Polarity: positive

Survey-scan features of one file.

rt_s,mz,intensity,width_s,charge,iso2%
878,165.999,1.5e1,4,-,-
878,660.305,4.4e1,5,-,-
878,508.501,1.3e1,5,-,-
878,484.287,1.1e1,6,-,-
879,367.637,4.2e1,6,-,-
879,724.383,3.3e1,3,-,-
879,589.248,1.6e1,5,-,-
879,504.469,1.3e1,5,-,-
879,636.311,4.6e1,5,-,-
879,989.567,1.0e1,3,-,-
880,485.304,4.2e1,4,-,-
880,668.357,3.1e1,5,-,-
880,368.632,1.9e1,5,-,-
880,113.976,1.0e1,5,-,-
880,314.287,5.2e1,10,-,-
880,360.124,1.7e1,4,-,-
880,270.605,1.6e1,6,-,-
880,604.588,1.3e1,3,-,-
880,493.474,1.0e1,5,-,-
880,102.093,9.1e0,5,-,-
880,697.362,9.1e0,3,-,-
880,100.964,9.1e0,10,-,-
881,243.893,5.2e1,7,-,-
881,536.182,1.1e1,5,-,-
881,581.591,1.0e1,5,-,-
881,156.991,9.1e0,4,-,-
881,1121.562,9.1e0,4,-,-
881,480.463,1.6e1,10,-,-
881,102.130,1.4e1,15,-,-
881,532.487,1.3e1,8,-,-
882,241.895,2.0e1,8,-,-
882,522.519,1.3e1,7,-,-
882,639.147,2.4e1,3,-,-
882,144.992,1.6e1,3,-,-
882,468.470,1.3e1,3,-,-
882,355.340,1.1e1,5,-,-
882,565.560,1.1e1,5,-,-
882,138.982,9.3e0,7,-,-
883,182.971,4.3e1,6,-,-
883,186.986,2.7e1,8,-,-
883,115.970,2.2e1,12,-,-
883,594.595,1.3e1,4,-,-
883,504.455,9.1e0,4,-,-
884,506.476,1.5e1,4,-,-
884,313.918,1.4e1,4,-,-
884,552.564,1.4e1,4,-,-
884,286.911,1.0e1,3,-,-
884,546.515,2.1e1,5,-,-
884,578.582,1.6e1,4,-,-
884,537.540,1.1e1,8,-,-
884,548.536,1.0e1,5,-,-
885,568.594,1.8e1,6,-,-
885,590.570,1.3e1,4,-,-
885,114.018,1.0e1,5,-,-
885,591.565,8.1e0,5,-,-
885,485.295,3.7e1,5,-,-
885,508.500,2.1e1,5,-,-
885,684.149,1.0e1,6,-,-
886,284.925,2.7e1,7,-,-
886,115.966,2.2e1,5,-,-
886,534.501,2.0e1,4,-,-
886,110.022,1.0e1,3,-,-
886,593.595,8.1e0,3,-,-
886,449.272,3.9e1,4,-,-
886,223.996,3.3e1,8,-,-
886,540.198,2.2e1,7,-,-
886,142.993,2.2e1,5,-,-
887,302.989,3.7e1,6,-,-
887,687.132,1.7e1,5,-,-
887,145.961,2.2e1,7,-,-
887,592.589,1.6e1,9,-,-
887,558.500,1.0e1,9,-,-
887,571.492,8.1e0,5,-,-
888,186.992,3.2e1,6,-,-
888,550.536,1.9e1,8,-,-
888,114.021,1.0e1,4,-,-
888,539.202,4.5e1,5,-,-
888,518.480,1.3e1,6,-,-
888,685.152,1.2e1,8,-,-
889,969.609,1.1e1,4,-,-
889,672.671,1.1e1,3,-,-
889,646.664,8.1e0,6,-,-
890,506.483,2.6e1,3,-,-
890,538.544,1.7e1,8,-,-
890,101.513,1.3e1,15,-,-
890,544.508,1.2e1,5,-,-
890,239.244,1.1e1,6,-,-
890,485.302,4.4e1,7,-,-
890,510.513,1.9e1,3,-,-
890,480.468,1.7e1,3,-,-
890,540.556,1.5e1,4,-,-
890,660.645,1.3e1,4,-,-
890,682.168,8.1e0,4,-,-
891,560.533,1.7e1,5,-,-
891,592.604,1.6e1,3,-,-
891,483.282,1.4e1,4,-,-
891,596.622,1.8e1,5,-,-
891,290.617,1.0e1,5,-,-
891,539.563,1.0e1,5,-,-
892,541.216,5.9e1,9,-,-
